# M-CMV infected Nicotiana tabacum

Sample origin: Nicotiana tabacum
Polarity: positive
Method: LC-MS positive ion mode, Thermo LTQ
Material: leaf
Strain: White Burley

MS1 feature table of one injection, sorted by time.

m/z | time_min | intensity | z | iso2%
591.5 | 5.51 | 1.2e4 | - | -
956.3 | 5.51 | 1.2e4 | - | -
944.7 | 5.51 | 1.1e4 | - | -
740.3 | 5.51 | 5.2e4 | - | -
839.6 | 5.51 | 3.5e4 | - | -
709.7 | 5.51 | 2.6e4 | 1 | -
426.4 | 5.51 | 2.3e4 | - | -
881.6 | 5.51 | 2.2e4 | - | -
722.7 | 5.51 | 2.2e4 | - | -
791.8 | 5.51 | 1.7e4 | 1 | -
554.9 | 5.51 | 1.6e4 | - | -
827.8 | 5.51 | 1.4e4 | - | -
640.6 | 5.51 | 1.2e4 | - | -
478.3 | 5.51 | 1.1e4 | - | -
982.1 | 5.51 | 1.1e4 | - | -
499.2 | 5.51 | 1.0e4 | - | -
659.6 | 5.52 | 5.6e4 | - | -
601.6 | 5.52 | 5.1e4 | 1 | -
583.4 | 5.52 | 4.1e4 | - | -
384.4 | 5.52 | 3.7e4 | - | -
924.0 | 5.52 | 3.1e4 | - | -
653.7 | 5.52 | 2.7e4 | - | -
928.7 | 5.52 | 1.9e4 | - | -
936.6 | 5.52 | 1.6e4 | - | -
393.5 | 5.52 | 1.6e4 | - | -
686.3 | 5.52 | 1.6e4 | - | -
362.2 | 5.52 | 1.5e4 | - | -
946.9 | 5.52 | 1.2e4 | - | -
975.3 | 5.52 | 1.1e4 | - | -
433.5 | 5.52 | 1.1e4 | - | -
847.9 | 5.53 | 4.0e4 | 1 | -
423.3 | 5.53 | 3.8e4 | - | -
600.6 | 5.53 | 3.8e4 | - | -
784.6 | 5.53 | 3.2e4 | - | -
691.7 | 5.53 | 3.0e4 | 1 | 21
328.3 | 5.53 | 2.8e4 | - | -
599.6 | 5.53 | 2.8e4 | - | -
703.7 | 5.53 | 2.7e4 | 1 | -
883.7 | 5.53 | 2.2e4 | - | -
679.8 | 5.53 | 1.7e4 | - | -
445.5 | 5.53 | 1.7e4 | - | -
428.2 | 5.53 | 1.3e4 | - | -
441.3 | 5.53 | 1.3e4 | - | -
368.5 | 5.53 | 1.1e4 | - | -
431.5 | 5.53 | 1.1e4 | - | -
323.4 | 5.53 | 4.6e4 | - | -
905.8 | 5.53 | 3.0e4 | - | -
785.6 | 5.53 | 2.8e4 | - | -
371.3 | 5.53 | 2.0e4 | - | -
546.5 | 5.53 | 1.3e4 | - | -
551.7 | 5.53 | 1.2e4 | 1 | -
419.5 | 5.53 | 1.2e4 | - | -
369.5 | 5.53 | 1.1e4 | - | -
828.7 | 5.54 | 1.3e4 | - | -
715.9 | 5.55 | 2.0e4 | - | -
394.6 | 5.55 | 1.0e4 | - | -
172.2 | 5.55 | 1.2e4 | - | -
854.9 | 5.55 | 1.2e4 | - | -
698.4 | 5.55 | 1.1e4 | - | -
370.3 | 5.56 | 5.1e4 | - | -
901.7 | 5.56 | 1.9e4 | - | -
567.6 | 5.56 | 1.6e4 | - | -
352.6 | 5.56 | 1.3e4 | - | -
288.3 | 5.56 | 1.3e4 | - | -
399.4 | 5.56 | 1.1e4 | - | -
375.5 | 5.57 | 2.4e4 | - | -
677.6 | 5.57 | 1.7e4 | - | -
903.0 | 5.57 | 1.6e4 | - | -
973.1 | 5.57 | 1.3e4 | - | -
672.6 | 5.57 | 1.2e4 | - | -
917.6 | 5.58 | 1.7e4 | 1 | -
328.2 | 5.58 | 1.2e4 | - | -
497.4 | 5.58 | 1.2e4 | - | -
344.4 | 5.58 | 1.0e4 | - | -
320.2 | 5.58 | 5.9e4 | - | -
299.3 | 5.58 | 2.3e4 | - | -
719.8 | 5.58 | 1.8e4 | - | -
883.4 | 5.58 | 1.7e4 | - | -
919.7 | 5.58 | 1.5e4 | 1 | -
801.8 | 5.59 | 4.3e4 | 1 | -
866.7 | 5.59 | 4.3e4 | - | -
845.8 | 5.59 | 2.7e4 | 1 | -
738.7 | 5.59 | 2.0e4 | 1 | -
977.5 | 5.59 | 1.8e4 | - | -
810.7 | 5.59 | 1.8e4 | - | -
892.4 | 5.59 | 1.6e4 | - | -
720.8 | 5.59 | 1.5e4 | - | -
160.3 | 5.59 | 1.5e4 | - | -
876.9 | 5.59 | 1.5e4 | - | -
852.1 | 5.59 | 1.4e4 | - | -
857.8 | 5.59 | 1.2e4 | - | -
820.7 | 5.59 | 1.2e4 | - | -
95.3 | 5.59 | 1.1e4 | - | -
971.9 | 5.59 | 1.1e4 | - | -
915.2 | 5.59 | 1.0e4 | - | -
218.1 | 5.59 | 1.0e4 | - | -
930.5 | 5.59 | 9.9e3 | - | -
747.0 | 5.59 | 9.9e3 | - | -
843.9 | 5.60 | 3.7e4 | 1 | -
289.4 | 5.60 | 3.6e4 | - | -
852.8 | 5.60 | 1.5e4 | 1 | -
841.7 | 5.60 | 1.3e4 | - | -
635.4 | 5.60 | 1.1e4 | - | -
944.2 | 5.60 | 1.1e4 | - | -
883.9 | 5.60 | 1.0e4 | - | -
916.2 | 5.60 | 1.0e4 | - | -
717.7 | 5.60 | 5.6e4 | 1 | -
494.0 | 5.60 | 2.6e4 | - | -
882.4 | 5.60 | 2.6e4 | - | -
315.4 | 5.60 | 2.5e4 | - | -
834.6 | 5.60 | 2.5e4 | - | -
789.8 | 5.60 | 1.7e4 | 1 | -
762.3 | 5.60 | 1.5e4 | - | -
652.2 | 5.60 | 1.2e4 | - | -
515.7 | 5.60 | 1.1e4 | - | -
628.0 | 5.61 | 4.7e4 | 1 | -
337.4 | 5.61 | 4.4e4 | - | -
90.9 | 5.61 | 3.8e4 | - | -
863.8 | 5.61 | 3.3e4 | 1 | -
861.8 | 5.61 | 3.1e4 | - | -
629.4 | 5.61 | 2.7e4 | - | -
315.3 | 5.61 | 2.6e4 | - | -
729.8 | 5.61 | 2.5e4 | 1 | -
193.2 | 5.61 | 1.3e4 | - | -
512.6 | 5.61 | 1.3e4 | - | -
850.9 | 5.61 | 1.2e4 | - | -
824.8 | 5.61 | 1.2e4 | - | -
310.4 | 5.61 | 1.1e4 | - | -
950.9 | 5.61 | 9.9e3 | - | -
721.8 | 5.62 | 5.8e4 | - | -
865.7 | 5.62 | 5.3e4 | - | -
867.7 | 5.62 | 3.9e4 | 1 | -
291.2 | 5.62 | 3.6e4 | - | -
832.9 | 5.62 | 2.5e4 | - | -
468.5 | 5.62 | 2.1e4 | - | -
351.5 | 5.62 | 2.0e4 | - | -
424.5 | 5.62 | 2.0e4 | 1 | -
313.4 | 5.62 | 1.8e4 | - | -
911.8 | 5.62 | 1.7e4 | - | -
519.6 | 5.62 | 1.5e4 | - | -
851.7 | 5.62 | 1.4e4 | - | -
878.8 | 5.62 | 1.4e4 | - | -
809.9 | 5.62 | 1.4e4 | - | -
948.0 | 5.62 | 1.2e4 | - | -
897.8 | 5.62 | 1.1e4 | - | -
821.9 | 5.62 | 1.1e4 | - | -
377.5 | 5.63 | 3.7e4 | - | -
308.2 | 5.63 | 2.8e4 | - | -
518.6 | 5.63 | 2.5e4 | - | -
906.3 | 5.63 | 2.0e4 | - | -
891.9 | 5.63 | 1.6e4 | - | -
729.0 | 5.63 | 1.5e4 | - | -
385.5 | 5.63 | 1.4e4 | - | -
860.6 | 5.63 | 1.4e4 | - | -
987.7 | 5.63 | 1.1e4 | 1 | -
429.5 | 5.63 | 1.0e4 | - | -
372.3 | 5.63 | 5.0e4 | 1 | 13
292.2 | 5.63 | 4.9e4 | - | -
336.3 | 5.63 | 2.3e4 | - | -
341.4 | 5.63 | 1.7e4 | - | -
699.0 | 5.63 | 1.5e4 | - | -
355.4 | 5.63 | 1.4e4 | - | -
728.3 | 5.63 | 1.1e4 | - | -
923.0 | 5.63 | 1.0e4 | - | -
991.8 | 5.64 | 4.1e4 | 1 | -
725.8 | 5.64 | 1.9e4 | - | -
399.6 | 5.64 | 1.3e4 | - | -
775.9 | 5.64 | 1.1e4 | - | -
949.8 | 5.64 | 1.1e4 | - | -
346.2 | 5.65 | 2.6e4 | - | -
330.3 | 5.65 | 2.4e4 | - | -
727.7 | 5.65 | 2.1e4 | - | -
726.6 | 5.65 | 2.1e4 | - | -
311.4 | 5.65 | 2.0e4 | - | -
989.7 | 5.65 | 1.8e4 | - | -
712.5 | 5.65 | 1.3e4 | - | -
743.7 | 5.66 | 5.5e4 | 1 | -
786.8 | 5.66 | 5.1e4 | - | -
443.7 | 5.66 | 4.4e4 | - | -
270.3 | 5.66 | 3.7e4 | - | -
350.4 | 5.66 | 2.4e4 | - | -
613.6 | 5.66 | 5.6e4 | 1 | -
427.4 | 5.66 | 3.3e4 | 1 | -
742.8 | 5.66 | 1.6e4 | - | -
920.5 | 5.66 | 1.0e4 | - | -
943.8 | 5.66 | 9.9e3 | - | -
723.8 | 5.67 | 2.6e4 | - | -
449.6 | 5.67 | 2.1e4 | 1 | -
378.6 | 5.67 | 1.3e4 | - | -
738.1 | 5.67 | 1.1e4 | - | -
933.9 | 5.68 | 1.6e4 | - | -
842.0 | 5.68 | 1.1e4 | - | -
622.8 | 5.68 | 1.0e4 | - | -
412.3 | 5.68 | 3.8e4 | - | -
792.2 | 5.68 | 1.6e4 | 1 | -
984.0 | 5.68 | 1.1e4 | - | -
881.5 | 5.68 | 9.9e3 | - | -
797.8 | 5.69 | 5.6e4 | 1 | -
722.8 | 5.69 | 3.1e4 | - | -
413.4 | 5.69 | 2.2e4 | - | -
758.8 | 5.69 | 2.2e4 | - | -
122.9 | 5.69 | 1.8e4 | - | -
981.7 | 5.69 | 1.6e4 | - | -
985.0 | 5.69 | 1.2e4 | - | -
781.9 | 5.69 | 1.1e4 | - | -
753.8 | 5.69 | 9.8e3 | - | -
368.8 | 5.69 | 9.8e3 | - | -
233.3 | 5.70 | 1.5e4 | - | -
890.8 | 5.70 | 1.4e4 | - | -
927.7 | 5.70 | 9.8e3 | - | -
300.5 | 5.71 | 2.6e4 | - | -
322.4 | 5.71 | 2.0e4 | - | -
234.2 | 5.71 | 1.4e4 | - | -
884.9 | 5.71 | 1.4e4 | - | -
605.7 | 5.71 | 1.0e4 | - | -
812.1 | 5.71 | 9.8e3 | - | -
808.8 | 5.71 | 3.2e4 | - | -
915.2 | 5.71 | 1.9e4 | - | -
599.7 | 5.71 | 1.9e4 | - | -
623.7 | 5.71 | 1.8e4 | 1 | -
978.5 | 5.71 | 1.8e4 | - | -
899.9 | 5.71 | 1.5e4 | 1 | -
347.4 | 5.71 | 1.4e4 | - | -
994.2 | 5.71 | 1.3e4 | - | -
856.7 | 5.71 | 1.0e4 | - | -
729.0 | 5.71 | 9.9e3 | - | -
305.4 | 5.72 | 3.3e4 | - | -
906.0 | 5.72 | 2.8e4 | - | -
838.6 | 5.72 | 2.4e4 | - | -
745.7 | 5.72 | 2.0e4 | - | -
983.0 | 5.72 | 1.6e4 | - | -
273.3 | 5.72 | 1.3e4 | - | -
565.8 | 5.72 | 1.3e4 | 1 | -
611.5 | 5.72 | 1.2e4 | - | -
819.9 | 5.72 | 1.2e4 | - | -
888.8 | 5.73 | 4.3e4 | - | -
317.4 | 5.73 | 3.5e4 | - | -
896.8 | 5.73 | 2.8e4 | - | -
865.5 | 5.73 | 2.6e4 | - | -
817.7 | 5.73 | 2.5e4 | 1 | -
951.9 | 5.73 | 2.5e4 | 1 | -
917.7 | 5.73 | 2.4e4 | 1 | -
209.2 | 5.73 | 1.8e4 | - | -
688.4 | 5.73 | 1.7e4 | - | -
746.8 | 5.73 | 1.7e4 | - | -
318.4 | 5.73 | 1.5e4 | - | -
630.2 | 5.73 | 1.3e4 | - | -
158.4 | 5.73 | 1.2e4 | - | -
380.5 | 5.73 | 1.2e4 | - | -
651.9 | 5.73 | 1.1e4 | - | -
665.8 | 5.73 | 1.0e4 | 1 | -
880.7 | 5.73 | 5.2e4 | - | -
686.3 | 5.73 | 5.0e4 | 1 | -
910.7 | 5.73 | 4.0e4 | 1 | -
704.0 | 5.73 | 3.0e4 | - | -
683.7 | 5.73 | 2.9e4 | - | -
824.7 | 5.73 | 2.8e4 | 1 | -
705.9 | 5.73 | 2.6e4 | 1 | -
864.1 | 5.73 | 2.2e4 | - | -
962.1 | 5.73 | 2.2e4 | - | -
836.3 | 5.73 | 2.1e4 | - | -
614.4 | 5.73 | 2.1e4 | - | -
891.8 | 5.73 | 2.0e4 | - | -
824.0 | 5.73 | 1.8e4 | - | -
821.8 | 5.73 | 1.5e4 | - | -
818.7 | 5.73 | 1.3e4 | - | -
951.0 | 5.73 | 1.1e4 | - | -
231.3 | 5.73 | 1.0e4 | - | -
631.0 | 5.73 | 9.8e3 | - | -
834.4 | 5.74 | 4.4e4 | 1 | -
568.8 | 5.74 | 2.0e4 | - | -
288.5 | 5.74 | 1.6e4 | - | -
975.8 | 5.75 | 4.8e4 | 1 | -
882.9 | 5.75 | 2.5e4 | - | -
970.7 | 5.75 | 2.0e4 | - | -
822.6 | 5.75 | 1.9e4 | - | -
448.3 | 5.75 | 1.5e4 | - | -
124.1 | 5.75 | 1.3e4 | - | -
913.9 | 5.75 | 1.2e4 | - | -
999.2 | 5.75 | 1.2e4 | - | -
447.5 | 5.75 | 1.1e4 | - | -
846.6 | 5.76 | 2.7e4 | - | -
982.1 | 5.76 | 1.7e4 | 1 | -
970.2 | 5.76 | 1.5e4 | - | -
828.6 | 5.76 | 1.4e4 | - | -
609.6 | 5.76 | 1.4e4 | - | -
931.9 | 5.76 | 1.3e4 | - | -
853.1 | 5.76 | 1.1e4 | - | -
761.2 | 5.76 | 1.1e4 | - | -
612.5 | 5.76 | 5.1e4 | 1 | -
947.8 | 5.76 | 2.5e4 | 1 | -
845.2 | 5.76 | 2.2e4 | - | -
611.9 | 5.76 | 2.2e4 | - | -
634.5 | 5.76 | 2.1e4 | - | -
743.3 | 5.76 | 1.4e4 | - | -
810.5 | 5.76 | 1.3e4 | 1 | -
563.6 | 5.76 | 1.1e4 | - | -
316.6 | 5.76 | 1.1e4 | - | -
991.2 | 5.76 | 1.0e4 | - | -
901.2 | 5.76 | 1.0e4 | - | -
417.5 | 5.76 | 1.0e4 | - | -
668.5 | 5.76 | 9.9e3 | - | -
630.6 | 5.77 | 5.6e4 | 1 | 15
313.5 | 5.77 | 3.6e4 | 1 | -
330.7 | 5.77 | 3.3e4 | - | -
551.4 | 5.77 | 3.1e4 | 1 | -
489.1 | 5.77 | 2.9e4 | - | -
617.8 | 5.77 | 2.5e4 | 1 | -
635.7 | 5.77 | 2.2e4 | - | -
633.7 | 5.77 | 1.7e4 | - | -
636.7 | 5.77 | 1.6e4 | - | -
681.5 | 5.77 | 1.5e4 | - | -
997.9 | 5.77 | 1.0e4 | - | -
769.1 | 5.77 | 9.9e3 | - | -
946.0 | 5.78 | 2.2e4 | - | -
568.5 | 5.78 | 1.8e4 | 1 | -
793.8 | 5.78 | 1.7e4 | - | -
369.4 | 5.78 | 1.6e4 | - | -
881.5 | 5.78 | 1.5e4 | - | -
748.7 | 5.78 | 1.5e4 | - | -
797.7 | 5.78 | 2.3e4 | - | -
882.3 | 5.78 | 2.1e4 | - | -
898.8 | 5.78 | 1.7e4 | - | -
838.4 | 5.78 | 1.5e4 | - | -
338.4 | 5.78 | 1.0e4 | - | -
405.5 | 5.78 | 9.8e3 | - | -
798.6 | 5.79 | 4.7e4 | - | -
827.7 | 5.79 | 4.3e4 | 1 | -
600.6 | 5.79 | 3.6e4 | - | -
889.9 | 5.79 | 2.2e4 | - | -
122.6 | 5.79 | 1.9e4 | - | -
400.3 | 5.79 | 1.6e4 | 1 | -
160.3 | 5.79 | 1.4e4 | - | -
761.9 | 5.79 | 1.4e4 | - | -
967.8 | 5.79 | 1.2e4 | - | -
550.8 | 5.79 | 1.1e4 | - | -
197.2 | 5.79 | 1.1e4 | - | -
270.3 | 5.79 | 1.0e4 | - | -
979.9 | 5.80 | 4.8e4 | 1 | -
973.8 | 5.80 | 4.3e4 | 1 | -
379.4 | 5.80 | 2.1e4 | - | -
826.6 | 5.80 | 2.1e4 | - | -
969.5 | 5.80 | 1.8e4 | - | -
809.1 | 5.80 | 1.2e4 | - | -
823.5 | 5.80 | 1.2e4 | - | -
749.8 | 5.80 | 1.1e4 | - | -
207.2 | 5.80 | 1.0e4 | - | -
228.3 | 5.81 | 3.0e4 | - | -
929.8 | 5.81 | 2.4e4 | - | -
584.6 | 5.81 | 2.1e4 | - | -
585.5 | 5.81 | 1.8e4 | - | -
374.3 | 5.81 | 1.8e4 | - | -
795.9 | 5.81 | 1.6e4 | - | -
583.5 | 5.81 | 1.5e4 | - | -
968.1 | 5.81 | 1.5e4 | - | -
883.4 | 5.81 | 1.4e4 | - | -
766.1 | 5.81 | 1.2e4 | - | -
889.6 | 5.81 | 1.2e4 | - | -
938.6 | 5.81 | 1.1e4 | - | -
308.4 | 5.81 | 1.1e4 | - | -
592.2 | 5.81 | 1.0e4 | - | -
997.2 | 5.81 | 1.3e4 | - | -
584.4 | 5.81 | 1.3e4 | - | -
837.7 | 5.81 | 1.1e4 | - | -
609.7 | 5.82 | 4.1e4 | 1 | -
340.6 | 5.82 | 2.6e4 | 1 | -
95.3 | 5.82 | 1.5e4 | - | -
524.6 | 5.82 | 1.5e4 | - | -
597.7 | 5.82 | 1.4e4 | - | -
932.4 | 5.82 | 1.2e4 | - | -
540.7 | 5.82 | 1.1e4 | - | -
848.8 | 5.83 | 2.1e4 | - | -
303.6 | 5.83 | 1.9e4 | - | -
548.5 | 5.83 | 1.2e4 | 1 | -
930.7 | 5.84 | 1.8e4 | - | -
365.5 | 5.84 | 1.4e4 | - | -
902.9 | 5.84 | 1.3e4 | - | -
847.7 | 5.84 | 1.8e4 | - | -
914.8 | 5.84 | 1.6e4 | - | -
284.5 | 5.84 | 1.6e4 | - | -
408.4 | 5.85 | 3.3e4 | - | -
944.9 | 5.85 | 1.4e4 | - | -
929.1 | 5.85 | 1.4e4 | - | -
969.9 | 5.85 | 1.3e4 | - | -
883.7 | 5.85 | 1.3e4 | - | -
845.6 | 5.85 | 1.1e4 | - | -
764.6 | 5.85 | 1.1e4 | - | -
765.8 | 5.86 | 6.1e4 | - | -
228.3 | 5.86 | 4.2e4 | 1 | -
838.9 | 5.86 | 2.8e4 | - | -
729.8 | 5.86 | 2.4e4 | 1 | -
587.6 | 5.86 | 1.4e4 | - | -
833.8 | 5.86 | 1.3e4 | - | -
830.8 | 5.86 | 1.1e4 | - | -
244.2 | 5.86 | 1.1e4 | - | -
781.9 | 5.86 | 3.3e4 | - | -
360.4 | 5.86 | 2.9e4 | 1 | -
714.5 | 5.86 | 2.1e4 | - | -
827.7 | 5.86 | 2.0e4 | - | -
366.6 | 5.86 | 2.0e4 | - | -
